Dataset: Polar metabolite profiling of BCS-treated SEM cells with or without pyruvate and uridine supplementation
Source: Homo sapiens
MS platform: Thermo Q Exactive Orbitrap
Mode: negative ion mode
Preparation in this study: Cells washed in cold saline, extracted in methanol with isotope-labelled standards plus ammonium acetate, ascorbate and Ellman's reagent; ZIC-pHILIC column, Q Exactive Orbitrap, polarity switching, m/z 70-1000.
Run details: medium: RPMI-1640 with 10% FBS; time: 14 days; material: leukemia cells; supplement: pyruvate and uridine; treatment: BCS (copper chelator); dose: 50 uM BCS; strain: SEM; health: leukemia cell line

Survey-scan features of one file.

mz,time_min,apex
449.074,8.26,6.3e4
323.079,8.26,6.0e4
247.026,8.26,5.8e4
353.053,8.28,1.0e6
567.049,8.28,2.1e5
342.980,8.28,1.6e5
326.073,8.28,1.2e5
349.058,8.28,1.1e5
589.031,8.28,1.1e5
491.094,8.28,6.3e4
213.981,8.28,7.0e5
177.040,8.28,5.3e5
241.012,8.28,2.1e5
808.123,8.28,2.1e5
246.057,8.28,2.0e5
155.000,8.28,2.0e5
185.969,8.28,1.5e5
185.987,8.28,1.2e5
458.068,8.28,1.1e5
273.073,8.28,1.1e5
221.030,8.28,1.0e5
315.057,8.28,9.4e4
189.040,8.28,9.1e4
643.005,8.28,8.7e4
476.027,8.28,8.6e4
325.095,8.28,8.2e4
435.054,8.28,8.0e4
319.994,8.28,8.0e4
389.066,8.28,7.7e4
513.075,8.28,7.2e4
198.986,8.28,6.5e4
369.067,8.28,6.1e4
551.982,8.28,6.0e4
338.973,8.28,5.6e4
241.144,8.28,5.4e4
585.024,8.28,5.4e4
309.046,8.30,1.1e6
281.051,8.30,5.6e5
350.054,8.30,2.0e5
351.073,8.30,1.2e5
247.004,8.30,5.9e4
262.074,8.30,5.5e4
334.059,8.31,8.6e5
118.051,8.31,7.5e5
323.043,8.31,5.8e5
318.064,8.31,3.1e5
317.032,8.31,3.0e5
352.057,8.31,2.7e5
352.070,8.31,2.4e5
245.007,8.31,1.9e5
112.012,8.31,1.8e5
86.025,8.31,1.8e5
217.048,8.31,1.6e5
277.056,8.31,1.3e5
534.022,8.31,1.3e5
311.062,8.31,1.1e5
290.069,8.31,1.0e5
201.981,8.31,9.7e4
322.047,8.31,9.6e4
333.027,8.31,8.8e4
403.556,8.31,8.8e4
291.083,8.31,7.7e4
385.051,8.31,7.5e4
440.964,8.31,6.5e4
303.002,8.31,6.1e4
348.075,8.31,5.8e4
513.024,8.33,8.7e4
289.037,8.33,4.8e5
124.988,8.33,3.7e5
333.062,8.33,2.0e5
246.020,8.33,1.8e5
152.996,8.33,1.6e5
138.015,8.33,1.2e5
288.041,8.33,1.1e5
320.063,8.33,1.0e5
330.047,8.33,8.6e4
248.054,8.33,8.0e4
313.004,8.33,6.4e4
233.030,8.33,5.7e4
347.074,8.33,5.6e4
291.008,8.33,5.6e4
351.038,8.35,3.9e5
249.025,8.36,1.2e6
382.063,8.36,6.0e5
362.054,8.36,4.7e5
244.023,8.36,4.1e5
179.056,8.36,2.9e5
348.057,8.36,2.0e5
222.991,8.36,1.8e5
381.080,8.36,1.4e5
361.057,8.36,1.4e5
137.024,8.36,1.3e5
131.023,8.36,1.2e5
616.089,8.36,1.2e5
360.039,8.36,9.8e4
316.036,8.36,8.6e4
285.955,8.36,8.6e4
243.051,8.36,7.1e4
307.031,8.36,6.7e4
441.016,8.36,6.5e4
367.052,8.36,6.3e4
319.067,8.36,6.2e4
328.047,8.36,6.0e4
346.059,8.38,1.4e5
182.988,8.38,1.1e6
144.006,8.38,9.7e5
196.986,8.38,9.2e5
403.061,8.38,4.7e5
336.057,8.38,4.4e5
198.983,8.38,4.3e5
158.993,8.38,3.3e5
92.928,8.38,2.8e5
114.019,8.38,2.7e5
178.975,8.38,2.5e5
193.024,8.38,2.3e5
94.925,8.38,2.1e5
214.012,8.38,2.0e5
127.999,8.38,2.0e5
344.043,8.38,1.6e5
375.998,8.38,1.4e5
357.032,8.38,1.3e5
275.041,8.38,1.2e5
305.032,8.38,1.1e5
216.009,8.38,1.1e5
356.999,8.38,1.0e5
247.004,8.38,8.5e4
421.019,8.38,8.3e4
504.080,8.38,8.0e4
360.026,8.38,7.3e4
366.989,8.38,6.7e4
586.992,8.38,6.6e4
425.003,8.38,6.6e4
368.055,8.38,6.5e4
442.961,8.38,6.0e4
325.042,8.38,5.5e4
244.986,8.38,5.4e4
380.066,8.40,4.0e5
379.068,8.40,1.4e5
258.062,8.40,9.6e4
160.025,8.41,1.1e6
212.002,8.41,6.6e5
371.047,8.41,4.5e5
366.068,8.41,2.4e5
404.044,8.41,2.4e5
344.030,8.41,2.1e5
305.015,8.41,1.4e5
394.043,8.41,1.3e5
179.020,8.41,1.0e5
249.991,8.41,9.7e4
548.040,8.41,8.6e4
319.048,8.41,8.4e4
363.056,8.41,8.4e4
375.057,8.41,8.1e4
373.023,8.41,7.4e4
296.014,8.41,6.8e4
259.023,8.41,6.8e4
447.057,8.41,6.3e4
239.129,8.41,6.2e4
461.075,8.41,6.1e4
449.038,8.41,5.9e4
370.063,8.41,5.7e4
438.968,8.41,5.7e4
297.153,8.41,5.6e4
342.045,8.43,8.2e4
390.036,8.43,9.1e5
345.027,8.43,7.1e5
389.052,8.43,4.3e5
378.036,8.43,4.1e5
319.031,8.43,4.0e5
407.063,8.43,2.1e5
422.003,8.43,1.5e5
405.047,8.43,1.4e5
423.059,8.43,1.2e5
407.027,8.43,1.1e5
396.047,8.43,1.1e5
367.033,8.43,1.1e5
293.051,8.43,8.5e4
90.028,8.43,8.1e4
339.046,8.43,8.1e4
376.033,8.43,7.4e4
221.082,8.43,7.3e4
294.009,8.43,6.8e4
347.043,8.43,6.8e4
422.055,8.43,6.8e4
398.058,8.43,6.4e4
307.031,8.43,6.3e4
594.092,8.43,6.1e4
358.016,8.43,5.7e4
486.036,8.43,5.5e4
291.160,8.43,5.4e4
349.022,8.43,5.4e4
403.010,8.43,5.3e4
409.043,8.45,1.2e6
408.059,8.45,6.3e5
374.054,8.45,4.0e5
406.044,8.45,3.3e5
361.022,8.45,2.8e5
392.064,8.45,1.0e5
421.043,8.45,6.8e4
247.994,8.46,2.6e5
100.040,8.46,2.0e5
397.043,8.46,1.9e5
135.945,8.46,1.5e5
405.028,8.46,1.1e5
201.040,8.46,9.2e4
190.045,8.46,8.7e4
358.039,8.46,8.2e4
405.060,8.46,7.9e4
200.020,8.46,6.9e4
664.120,8.46,5.8e4
139.984,8.48,1.3e6
215.033,8.48,1.3e5
419.988,8.48,1.0e5
217.016,8.48,9.1e4
379.015,8.48,7.6e4
389.064,8.48,7.4e4
377.017,8.48,6.7e4
304.067,8.50,4.2e5
427.053,8.50,2.0e5
578.949,8.50,6.3e4
173.082,8.51,1.2e5
166.014,8.51,1.1e5
226.018,8.51,1.0e5
134.046,8.51,1.0e5
390.981,8.51,8.0e4
214.985,8.51,6.3e4
353.009,8.53,5.5e4
110.025,8.53,1.6e5
426.070,8.53,1.3e5
193.008,8.53,1.0e5
123.902,8.53,9.8e4
200.174,8.53,9.6e4
197.995,8.53,8.6e4
242.176,8.53,8.3e4
424.054,8.53,8.2e4
372.971,8.53,7.3e4
127.040,8.53,7.0e4
152.035,8.53,6.6e4
225.150,8.53,6.5e4
157.123,8.56,1.2e6
87.045,8.56,3.3e5
95.980,8.56,1.9e5
213.186,8.56,1.7e5
157.051,8.56,1.6e5
546.957,8.56,9.8e4
127.076,8.56,9.0e4
353.994,8.56,7.2e4
211.134,8.56,7.0e4
291.993,8.56,5.9e4
137.940,8.56,5.7e4
152.980,8.56,5.4e4
121.029,8.58,9.3e5
154.014,8.58,5.7e5
143.071,8.58,2.9e5
136.004,8.58,1.8e5
141.980,8.58,1.7e5
244.046,8.58,1.2e5
199.134,8.58,9.6e4
295.885,8.58,9.4e4
173.118,8.58,8.5e4
176.056,8.58,8.3e4
155.035,8.58,8.2e4
231.051,8.58,7.4e4
302.958,8.58,6.9e4
111.045,8.58,5.9e4
270.011,8.58,5.7e4
166.054,8.61,3.0e5
201.981,8.61,2.0e5
323.062,8.61,1.5e5
187.098,8.61,1.4e5
183.103,8.61,1.3e5
220.147,8.61,8.5e4
423.039,8.61,7.6e4
138.002,8.61,7.5e4
299.044,8.61,7.3e4
96.009,8.61,7.1e4
84.009,8.61,6.9e4
261.982,8.61,5.7e4
372.004,8.61,5.6e4
172.142,8.61,5.3e4
343.028,8.63,6.8e4
241.217,8.63,1.7e5
201.052,8.63,1.4e5
561.970,8.63,1.3e5
199.991,8.63,1.3e5
103.040,8.63,1.2e5
197.996,8.63,1.1e5
144.111,8.63,1.1e5
294.994,8.63,1.0e5
117.056,8.63,8.3e4
171.030,8.63,7.7e4
138.986,8.63,7.7e4
74.025,8.63,6.0e4
201.077,8.63,5.5e4
118.051,8.66,9.4e5
115.076,8.66,8.5e5
80.965,8.66,5.9e5
308.099,8.66,2.5e5
143.035,8.66,1.3e5
151.004,8.66,1.1e5
166.999,8.66,5.6e4
123.061,8.69,4.3e5
129.092,8.69,3.3e5
76.970,8.69,3.3e5
257.981,8.69,3.3e5
364.991,8.69,2.8e5
223.028,8.69,2.6e5
155.993,8.69,2.3e5
118.041,8.69,1.2e5
197.977,8.69,1.1e5
165.032,8.69,9.8e4
297.883,8.69,8.0e4
113.061,8.69,8.0e4
114.056,8.69,7.4e4
233.067,8.69,7.2e4
397.081,8.69,6.7e4
229.000,8.69,6.3e4
394.067,8.69,5.8e4
141.056,8.69,5.6e4
337.058,8.71,3.5e5
395.064,8.71,2.5e5
309.063,8.71,2.0e5
211.001,8.71,1.5e5
269.014,8.71,1.5e5
198.986,8.71,1.1e5
151.994,8.71,1.1e5
348.075,8.71,1.1e5
336.062,8.71,9.2e4
215.056,8.71,8.9e4
133.087,8.71,8.7e4
387.078,8.71,8.3e4
153.092,8.71,7.5e4
93.001,8.71,7.2e4
155.108,8.71,7.0e4
379.049,8.71,6.9e4
352.056,8.71,6.7e4
129.014,8.71,6.7e4
128.997,8.71,6.3e4
177.040,8.71,5.4e4
380.065,8.73,3.1e5
371.019,8.73,2.3e5
563.949,8.73,1.3e5
383.064,8.74,1.3e6
369.085,8.74,8.2e5
364.056,8.74,7.3e5
382.080,8.74,4.5e5
382.067,8.74,4.4e5
368.088,8.74,1.7e5
317.049,8.74,1.2e5
118.014,8.74,1.2e5
381.084,8.74,1.2e5
125.024,8.74,1.2e5
149.009,8.74,1.1e5
413.075,8.74,1.0e5
131.071,8.74,1.0e5
99.045,8.74,8.5e4
308.067,8.74,6.4e4
190.007,8.74,6.3e4
422.040,8.74,5.7e4
86.033,8.74,5.5e4
227.165,8.74,5.4e4
149.024,8.74,5.3e4
357.068,8.76,8.1e5
203.020,8.76,2.1e5
165.048,8.76,1.6e5
261.149,8.76,1.6e5
235.170,8.76,1.5e5
137.007,8.76,1.3e5
165.046,8.76,1.3e5
375.078,8.76,1.3e5
177.092,8.76,1.2e5
172.958,8.76,1.1e5
150.002,8.76,1.1e5
512.991,8.76,1.1e5
277.974,8.76,8.9e4
135.032,8.76,8.6e4
446.003,8.76,8.4e4
353.070,8.76,7.6e4
346.993,8.76,5.8e4
268.018,8.76,5.8e4
426.937,8.76,5.5e4
255.992,8.79,1.2e6
212.002,8.79,5.4e5
138.015,8.79,3.7e5
123.015,8.79,2.2e5
121.012,8.79,1.3e5
131.054,8.79,1.2e5
361.039,8.79,1.2e5
144.030,8.79,9.8e4
141.092,8.79,9.7e4
213.150,8.79,7.9e4
523.098,8.79,6.9e4
402.014,8.79,6.7e4
464.991,8.79,6.6e4
221.082,8.79,5.6e4
430.009,8.80,4.9e5
448.019,8.80,4.1e5
382.081,8.80,1.8e5
366.057,8.81,3.7e5
115.040,8.81,3.6e5
